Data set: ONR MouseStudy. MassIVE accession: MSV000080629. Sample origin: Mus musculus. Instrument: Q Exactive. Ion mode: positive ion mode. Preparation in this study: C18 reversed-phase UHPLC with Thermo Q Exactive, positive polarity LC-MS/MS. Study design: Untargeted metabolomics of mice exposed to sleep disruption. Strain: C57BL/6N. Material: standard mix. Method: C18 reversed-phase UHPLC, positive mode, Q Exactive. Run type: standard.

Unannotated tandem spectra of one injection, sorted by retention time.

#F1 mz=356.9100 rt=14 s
(90.977; 999)
(220.935; 520)
(288.921; 214)

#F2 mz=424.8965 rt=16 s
(90.977; 999)
(220.935; 648)
(288.922; 337)

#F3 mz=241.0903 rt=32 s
(59.050; 51)
(84.960; 52)
(101.060; 252)
(124.048; 98)
(137.032; 103)
(138.028; 390)
(153.166; 47)
(164.106; 74)
(194.137; 47)
(194.943; 263)
(208.097; 56)
(210.113; 44)
(217.960; 178)
(241.091; 999)

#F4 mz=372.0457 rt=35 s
(232.073; 326)
(233.077; 46)
(260.068; 999)
(261.071; 205)

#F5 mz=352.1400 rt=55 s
(90.977; 100)
(192.102; 999)
(193.105; 167)

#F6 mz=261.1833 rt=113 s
(57.071; 273)
(60.056; 36)
(70.028; 39)
(84.960; 74)
(90.977; 300)
(116.019; 38)
(156.102; 868)
(157.105; 51)
(163.111; 43)
(184.097; 237)
(205.122; 63)
(216.123; 539)
(237.909; 103)
(261.184; 999)

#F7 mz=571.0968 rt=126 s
(146.069; 33)
(293.013; 168)
(301.072; 999)
(302.075; 137)

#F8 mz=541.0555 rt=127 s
(92.049; 87)
(108.044; 172)
(116.028; 36)
(156.011; 999)
(157.015; 59)
(271.031; 608)
(272.034; 76)

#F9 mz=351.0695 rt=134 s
(90.977; 120)
(173.095; 408)
(174.099; 36)
(205.085; 436)
(206.088; 61)
(282.904; 22)
(287.107; 21)
(351.070; 999)

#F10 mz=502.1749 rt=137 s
(164.107; 999)
(177.007; 67)
(192.101; 89)
(311.080; 102)
(484.169; 69)
(502.177; 101)

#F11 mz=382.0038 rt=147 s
(131.034; 78)
(145.050; 72)
(159.065; 334)
(164.107; 167)
(272.091; 59)
(304.116; 73)
(318.131; 65)
(340.978; 168)
(350.160; 191)
(358.989; 999)
(359.992; 117)
(377.000; 170)

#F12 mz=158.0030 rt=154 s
(55.935; 314)
(72.937; 46)
(78.997; 76)
(88.968; 72)
(90.948; 57)
(97.008; 359)
(106.992; 430)
(107.950; 52)
(125.002; 999)
(125.961; 89)
(128.951; 362)
(135.945; 195)
(146.961; 238)
(153.956; 114)

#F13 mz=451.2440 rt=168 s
(74.097; 60)
(332.112; 659)
(333.117; 148)
(350.123; 999)
(351.127; 193)

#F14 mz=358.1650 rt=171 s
(58.066; 999)
(59.899; 46)
(90.977; 613)
(102.091; 592)
(220.935; 259)
(288.921; 67)
(296.288; 57)
(358.164; 100)

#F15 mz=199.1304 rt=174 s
(55.935; 175)
(74.097; 662)
(88.969; 196)
(97.008; 87)
(100.075; 173)
(106.992; 324)
(114.972; 92)
(125.002; 740)
(125.961; 90)
(128.951; 999)
(135.945; 377)
(146.961; 698)
(153.956; 244)
(158.003; 419)
(158.961; 350)
(176.013; 239)
(176.971; 126)
(199.130; 791)

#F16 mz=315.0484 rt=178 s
(58.066; 43)
(105.079; 36)
(124.087; 399)
(125.090; 40)
(142.006; 47)
(191.969; 168)
(204.044; 999)
(205.047; 84)
(211.098; 77)
(232.928; 184)
(250.939; 64)
(268.096; 71)
(286.109; 62)
(315.048; 478)

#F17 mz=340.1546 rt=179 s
(53.905; 43)
(58.066; 999)
(60.082; 47)
(80.948; 349)
(99.044; 58)
(102.091; 621)
(130.936; 47)
(131.070; 97)
(159.099; 57)
(195.081; 288)
(196.084; 92)
(209.060; 297)
(221.061; 120)
(239.071; 84)
(287.741; 57)
(291.883; 51)
(296.127; 77)
(340.154; 238)

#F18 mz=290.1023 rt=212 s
(90.977; 999)
(124.087; 40)
(220.935; 161)
(272.092; 122)
(290.103; 240)

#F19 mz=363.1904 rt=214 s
(57.070; 74)
(90.977; 66)
(149.024; 59)
(158.964; 30)
(272.092; 512)
(273.095; 90)
(290.102; 999)
(291.105; 169)

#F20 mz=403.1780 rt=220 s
(74.097; 751)
(266.081; 143)
(284.091; 268)
(285.093; 42)
(302.102; 125)
(312.086; 786)
(312.123; 201)
(313.089; 138)
(313.125; 32)
(330.097; 999)
(330.132; 64)
(331.101; 171)
(358.129; 111)
(359.133; 35)

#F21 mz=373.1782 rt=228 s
(282.076; 230)
(300.086; 999)
(301.089; 192)
(328.117; 144)

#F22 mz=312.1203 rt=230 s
(57.070; 37)
(60.006; 30)
(77.978; 36)
(92.049; 54)
(108.045; 73)
(156.012; 158)
(156.077; 282)
(210.091; 138)
(245.104; 45)
(248.900; 164)
(266.081; 999)
(266.910; 47)
(267.084; 164)
(284.092; 699)
(285.094; 170)
(288.928; 43)
(312.121; 372)

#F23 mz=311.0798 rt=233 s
(57.070; 40)
(92.050; 39)
(108.045; 133)
(121.028; 40)
(156.011; 276)
(156.077; 298)
(210.092; 41)
(218.024; 39)
(238.087; 63)
(240.102; 40)
(245.103; 67)
(266.081; 999)
(272.074; 32)
(282.075; 131)
(284.091; 784)
(288.928; 76)
(311.080; 381)

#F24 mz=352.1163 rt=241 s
(54.048; 26)
(80.948; 61)
(90.977; 474)
(230.141; 71)
(274.910; 37)
(282.904; 42)
(292.864; 43)
(334.106; 148)
(352.116; 999)

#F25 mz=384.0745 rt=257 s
(56.072; 48)
(74.097; 422)
(80.948; 79)
(302.266; 70)
(316.083; 114)
(327.963; 66)
(328.085; 112)
(346.095; 141)
(384.076; 999)

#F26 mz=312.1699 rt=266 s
(156.011; 95)
(156.077; 94)
(210.091; 42)
(248.901; 72)
(266.081; 999)
(266.911; 32)
(267.084; 222)
(267.113; 691)
(268.116; 115)
(284.091; 651)
(285.094; 155)

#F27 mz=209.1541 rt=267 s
(84.960; 999)
(102.970; 159)
(120.981; 53)
(125.986; 168)
(143.997; 361)
(149.060; 64)
(150.066; 271)
(162.007; 45)
(168.077; 198)
(209.154; 393)

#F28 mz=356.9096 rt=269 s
(80.948; 58)
(90.977; 999)
(199.039; 41)
(220.935; 626)
(266.081; 236)
(267.084; 42)
(284.092; 86)
(288.921; 213)
(312.087; 76)
(314.032; 34)
(324.124; 69)
(328.118; 72)
(329.122; 70)
(330.097; 228)

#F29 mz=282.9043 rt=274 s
(57.071; 280)
(89.060; 256)
(95.085; 361)
(117.070; 999)
(143.085; 492)
(171.118; 310)
(232.929; 496)
(240.002; 272)

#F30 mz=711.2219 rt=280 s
(316.085; 147)
(334.096; 39)
(370.060; 55)
(398.091; 999)
(399.094; 199)
(416.102; 231)
(417.105; 42)

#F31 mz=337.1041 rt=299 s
(336.121; 109)
(337.104; 999)
(337.234; 39)

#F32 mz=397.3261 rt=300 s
(60.035; 33)
(64.978; 58)
(80.948; 32)
(140.069; 31)
(176.889; 32)
(357.148; 45)
(379.314; 999)
(380.316; 339)
(397.323; 298)

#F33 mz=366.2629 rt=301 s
(90.977; 672)
(91.926; 114)
(162.998; 113)
(320.257; 717)
(366.260; 999)

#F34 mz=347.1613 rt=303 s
(80.948; 191)
(90.977; 180)
(91.054; 37)
(133.082; 39)
(205.970; 34)
(220.936; 42)
(319.098; 36)
(332.131; 44)
(347.161; 999)

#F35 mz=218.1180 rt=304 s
(76.893; 13)
(80.093; 13)
(80.948; 199)
(82.945; 105)
(83.974; 12)
(90.977; 90)
(98.981; 13)
(162.091; 26)
(172.952; 100)
(201.079; 16)
(218.118; 999)
